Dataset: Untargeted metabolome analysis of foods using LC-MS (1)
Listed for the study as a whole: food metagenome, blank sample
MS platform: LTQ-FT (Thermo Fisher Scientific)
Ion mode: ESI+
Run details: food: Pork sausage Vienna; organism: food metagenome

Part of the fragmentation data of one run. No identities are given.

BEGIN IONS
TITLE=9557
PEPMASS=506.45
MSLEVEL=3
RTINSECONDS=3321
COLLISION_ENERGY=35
447.3634 999
163.0216 63
311.4620 35
END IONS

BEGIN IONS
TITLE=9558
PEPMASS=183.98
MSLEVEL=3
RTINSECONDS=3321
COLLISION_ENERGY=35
85.8989 999
124.9392 214
END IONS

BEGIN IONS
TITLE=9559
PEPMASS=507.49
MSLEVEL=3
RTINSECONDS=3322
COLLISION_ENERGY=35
448.4115 999
447.6718 373
489.1631 41
312.1978 37
END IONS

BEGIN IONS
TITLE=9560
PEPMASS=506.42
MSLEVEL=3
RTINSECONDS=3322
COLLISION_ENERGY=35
447.3778 999
448.3928 300
180.9601 56
311.6060 52
END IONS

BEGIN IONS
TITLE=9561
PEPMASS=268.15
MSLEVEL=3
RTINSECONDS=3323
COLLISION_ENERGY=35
212.0697 999
252.2462 70
END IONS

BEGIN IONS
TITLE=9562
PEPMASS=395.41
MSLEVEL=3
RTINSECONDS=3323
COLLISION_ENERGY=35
326.8121 999
386.2844 915
372.3455 284
317.7707 196
374.3537 193
210.5389 147
388.3203 146
382.0020 142
251.1860 79
381.3614 53
309.0609 52
320.9133 43
136.2493 42
389.6712 39
END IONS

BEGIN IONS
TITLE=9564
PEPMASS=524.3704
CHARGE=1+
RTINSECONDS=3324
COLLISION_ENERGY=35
506.4352 999
184.0673 185
END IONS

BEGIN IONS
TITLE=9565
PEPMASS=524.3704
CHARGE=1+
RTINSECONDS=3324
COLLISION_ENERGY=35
506.4582 999
507.4376 484
184.0583 217
END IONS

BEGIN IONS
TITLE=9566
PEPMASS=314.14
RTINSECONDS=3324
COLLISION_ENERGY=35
177.0760 999
144.9703 57
296.2724 48
285.2538 37
295.3678 33
297.1567 31
END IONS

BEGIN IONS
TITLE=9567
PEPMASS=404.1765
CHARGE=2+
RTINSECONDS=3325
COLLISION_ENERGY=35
395.3698 999
385.2641 113
388.2932 101
387.3009 58
420.2041 54
386.2169 48
598.4620 47
652.2324 34
251.1918 34
670.4128 32
326.8076 32
END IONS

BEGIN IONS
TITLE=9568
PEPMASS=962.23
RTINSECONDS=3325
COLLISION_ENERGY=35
872.4869 999
930.1328 894
767.7041 392
782.4694 368
829.1953 304
743.3255 283
885.3079 277
935.0346 227
943.9794 180
793.4656 156
END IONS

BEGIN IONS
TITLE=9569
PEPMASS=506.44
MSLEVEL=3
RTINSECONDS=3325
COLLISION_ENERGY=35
447.3326 999
447.9742 33
END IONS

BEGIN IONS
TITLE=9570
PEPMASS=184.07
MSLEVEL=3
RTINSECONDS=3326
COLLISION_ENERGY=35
85.8532 999
65.2518 106
END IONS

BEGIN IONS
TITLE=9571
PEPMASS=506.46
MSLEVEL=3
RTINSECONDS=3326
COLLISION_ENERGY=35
447.4562 999
448.4277 239
312.5152 85
500.9632 73
267.2732 68
END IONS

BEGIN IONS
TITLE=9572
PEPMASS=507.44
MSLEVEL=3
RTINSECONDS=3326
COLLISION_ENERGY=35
448.3276 999
489.3177 40
465.6782 37
312.4271 37
END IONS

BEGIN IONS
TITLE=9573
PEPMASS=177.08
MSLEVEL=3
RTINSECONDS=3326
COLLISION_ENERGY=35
144.9297 999
END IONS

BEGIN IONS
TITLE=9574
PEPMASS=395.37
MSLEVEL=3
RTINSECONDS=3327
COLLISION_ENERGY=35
326.6560 999
210.0199 350
372.3260 304
309.0974 301
317.7642 270
386.5145 210
327.2982 186
374.4380 173
381.1885 171
381.8915 148
251.1046 127
320.7359 109
192.2304 100
296.6740 87
388.2828 76
164.0190 71
303.8377 67
351.0818 62
179.4291 58
385.0592 57
383.2764 48
369.7802 42
268.9613 33
360.1477 33
END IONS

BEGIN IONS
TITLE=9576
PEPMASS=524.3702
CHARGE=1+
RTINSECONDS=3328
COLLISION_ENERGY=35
506.4499 999
184.0825 140
END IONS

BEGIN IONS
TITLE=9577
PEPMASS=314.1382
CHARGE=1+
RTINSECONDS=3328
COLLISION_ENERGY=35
177.0202 999
145.0017 60
END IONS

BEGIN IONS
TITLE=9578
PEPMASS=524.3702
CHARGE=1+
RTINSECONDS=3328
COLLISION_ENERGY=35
507.4705 999
506.5157 832
183.9793 228
END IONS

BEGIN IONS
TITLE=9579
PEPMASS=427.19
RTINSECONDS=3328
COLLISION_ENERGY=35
314.1860 999
409.1575 768
418.3471 560
333.3679 358
404.7818 283
400.2903 192
306.3483 174
325.3226 155
420.3889 138
381.2406 129
392.7953 116
177.1841 111
209.0977 100
283.3133 87
389.9408 65
407.3409 57
366.0707 49
221.1708 33
395.2235 33
267.1724 32
339.2951 31
END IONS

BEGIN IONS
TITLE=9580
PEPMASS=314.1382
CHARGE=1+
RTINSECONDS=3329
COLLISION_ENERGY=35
176.9778 999
178.0469 481
297.1617 84
144.9597 79
282.9276 45
END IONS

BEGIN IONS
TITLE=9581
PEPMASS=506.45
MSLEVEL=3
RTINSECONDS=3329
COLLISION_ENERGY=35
447.2778 999
END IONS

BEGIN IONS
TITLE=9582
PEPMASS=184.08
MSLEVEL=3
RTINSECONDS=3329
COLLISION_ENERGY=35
85.9634 999
52.3738 234
59.9691 118
125.0356 112
138.7892 41
END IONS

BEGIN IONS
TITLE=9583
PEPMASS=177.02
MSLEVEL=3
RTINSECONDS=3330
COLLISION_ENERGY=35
144.9957 999
END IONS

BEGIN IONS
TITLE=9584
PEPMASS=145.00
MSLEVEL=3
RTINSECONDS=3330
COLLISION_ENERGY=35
116.9507 999
109.9859 65
END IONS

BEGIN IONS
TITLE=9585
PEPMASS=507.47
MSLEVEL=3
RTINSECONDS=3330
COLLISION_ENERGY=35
448.4213 999
447.5086 227
312.3467 67
461.6624 35
489.3930 32
465.8543 30
END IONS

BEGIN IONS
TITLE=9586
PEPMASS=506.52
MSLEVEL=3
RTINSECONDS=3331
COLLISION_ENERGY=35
448.3875 999
447.3474 999
311.2774 80
312.1667 45
END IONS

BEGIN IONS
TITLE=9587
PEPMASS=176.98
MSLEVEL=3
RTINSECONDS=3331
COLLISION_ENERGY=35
144.9943 999
END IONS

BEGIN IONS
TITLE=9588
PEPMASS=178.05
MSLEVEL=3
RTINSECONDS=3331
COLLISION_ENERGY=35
146.0119 999
145.1702 155
END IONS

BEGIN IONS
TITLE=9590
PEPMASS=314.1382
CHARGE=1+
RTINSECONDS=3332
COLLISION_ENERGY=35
176.9583 999
144.9832 62
END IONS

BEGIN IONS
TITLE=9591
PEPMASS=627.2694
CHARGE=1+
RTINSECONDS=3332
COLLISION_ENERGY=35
314.2371 999
470.7338 82
609.1616 76
557.1817 74
566.3362 69
585.5043 59
370.2523 51
440.1457 50
483.3987 39
581.2249 38
411.4044 38
END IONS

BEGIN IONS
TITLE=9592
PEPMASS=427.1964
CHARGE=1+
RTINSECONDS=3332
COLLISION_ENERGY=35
314.2818 999
409.1814 329
396.9898 119
269.1434 88
315.2114 70
391.2147 63
279.1385 60
309.8488 60
263.2074 59
410.4408 54
338.7233 48
418.8658 48
333.3567 47
249.1604 45
200.0596 44
367.3598 41
285.0894 41
341.8707 40
297.1200 32
358.9982 32
307.1264 31
358.0384 30
END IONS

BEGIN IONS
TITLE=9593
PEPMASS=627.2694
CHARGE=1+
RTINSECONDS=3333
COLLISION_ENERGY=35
315.1392 999
314.2404 752
610.3029 414
402.3513 337
611.4687 120
582.5257 103
549.4306 99
473.1003 76
176.9431 72
577.7902 61
357.9990 56
424.4691 54
609.4238 53
590.4641 49
362.3260 46
583.5058 45
584.2639 41
373.3239 41
510.9755 39
525.5363 38
477.9426 37
479.4672 33
481.1594 33
419.3807 32
591.5561 31
482.3952 30
END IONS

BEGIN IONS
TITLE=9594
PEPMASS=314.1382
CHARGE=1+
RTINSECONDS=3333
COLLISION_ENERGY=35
177.0021 999
177.9653 522
144.9576 54
END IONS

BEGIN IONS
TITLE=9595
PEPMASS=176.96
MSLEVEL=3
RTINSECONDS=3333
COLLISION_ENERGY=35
144.9072 999
END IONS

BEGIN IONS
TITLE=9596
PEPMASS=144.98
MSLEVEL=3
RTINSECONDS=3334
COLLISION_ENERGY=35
116.9476 999
END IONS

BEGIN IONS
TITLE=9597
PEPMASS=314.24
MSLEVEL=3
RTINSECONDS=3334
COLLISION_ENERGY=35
177.0570 999
END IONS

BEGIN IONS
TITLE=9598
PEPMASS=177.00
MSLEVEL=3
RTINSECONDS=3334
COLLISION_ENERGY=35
144.9185 999
END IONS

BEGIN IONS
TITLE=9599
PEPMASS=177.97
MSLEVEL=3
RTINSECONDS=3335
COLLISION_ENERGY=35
145.9344 999
144.9234 288
END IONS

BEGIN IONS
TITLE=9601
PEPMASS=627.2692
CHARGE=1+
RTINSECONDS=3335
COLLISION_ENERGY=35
314.2822 999
176.9359 40
609.3884 38
489.3705 32
END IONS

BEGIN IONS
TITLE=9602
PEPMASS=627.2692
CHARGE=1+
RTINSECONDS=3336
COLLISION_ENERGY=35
314.1719 999
315.2363 589
609.8929 262
491.0703 167
503.7659 148
402.3755 133
428.4268 97
610.5838 88
473.2131 85
466.1511 72
600.1594 70
357.2189 69
347.3497 62
582.2215 62
611.3885 56
583.1588 42
513.6974 36
309.3369 34
517.0489 32
482.3077 32
496.2169 31
END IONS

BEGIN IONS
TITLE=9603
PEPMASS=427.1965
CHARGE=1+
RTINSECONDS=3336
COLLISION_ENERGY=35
314.1539 999
409.2829 407
381.3641 94
418.2572 89
408.2727 67
333.2983 64
253.1689 63
411.7473 56
297.3090 51
339.0516 51
373.3362 44
383.4053 37
END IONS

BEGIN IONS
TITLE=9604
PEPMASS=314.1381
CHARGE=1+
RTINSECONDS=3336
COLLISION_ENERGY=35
177.0345 999
178.1130 405
144.9589 57
END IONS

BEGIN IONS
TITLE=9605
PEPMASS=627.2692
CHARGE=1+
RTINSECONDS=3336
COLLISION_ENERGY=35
314.2404 999
531.1704 366
605.0349 333
610.9925 276
402.3701 274
619.5303 246
315.1945 245
614.2252 238
582.5147 202
300.2382 202
575.6758 161
316.1517 161
473.2707 151
323.2740 137
494.3465 107
259.2463 82
584.0461 77
498.2399 74
477.9256 68
387.4614 55
488.5845 40
497.4299 39
177.8242 34
END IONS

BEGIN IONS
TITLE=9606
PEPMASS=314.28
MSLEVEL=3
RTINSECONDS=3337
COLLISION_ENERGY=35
177.0548 999
144.9651 35
END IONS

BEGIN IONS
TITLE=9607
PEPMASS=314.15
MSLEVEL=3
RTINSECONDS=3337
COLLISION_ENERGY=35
177.1200 999
249.9905 137
95.9460 129
91.5751 63
251.4666 47
189.9279 37
END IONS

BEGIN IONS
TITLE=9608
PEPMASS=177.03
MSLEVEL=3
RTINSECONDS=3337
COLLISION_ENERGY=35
145.0263 999
END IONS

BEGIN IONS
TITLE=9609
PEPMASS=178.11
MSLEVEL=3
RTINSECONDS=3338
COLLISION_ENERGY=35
145.9930 999
145.0005 129
END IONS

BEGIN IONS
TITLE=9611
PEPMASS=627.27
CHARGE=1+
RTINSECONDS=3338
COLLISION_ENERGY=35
314.2394 999
END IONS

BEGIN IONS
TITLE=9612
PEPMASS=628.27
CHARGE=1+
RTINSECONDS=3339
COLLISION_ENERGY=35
314.2671 999
315.2755 599
609.7693 337
611.5505 124
608.3353 87
473.4652 81
489.4266 71
574.0825 70
464.2947 65
509.3564 64
610.4895 63
583.4191 58
430.4767 57
595.9292 51
227.1222 46
584.5649 46
410.2737 44
582.4219 38
462.1974 38
478.3522 37
348.1275 37
557.5899 35
563.2180 34
507.0699 33
569.2189 32
595.2033 31
343.3804 31
END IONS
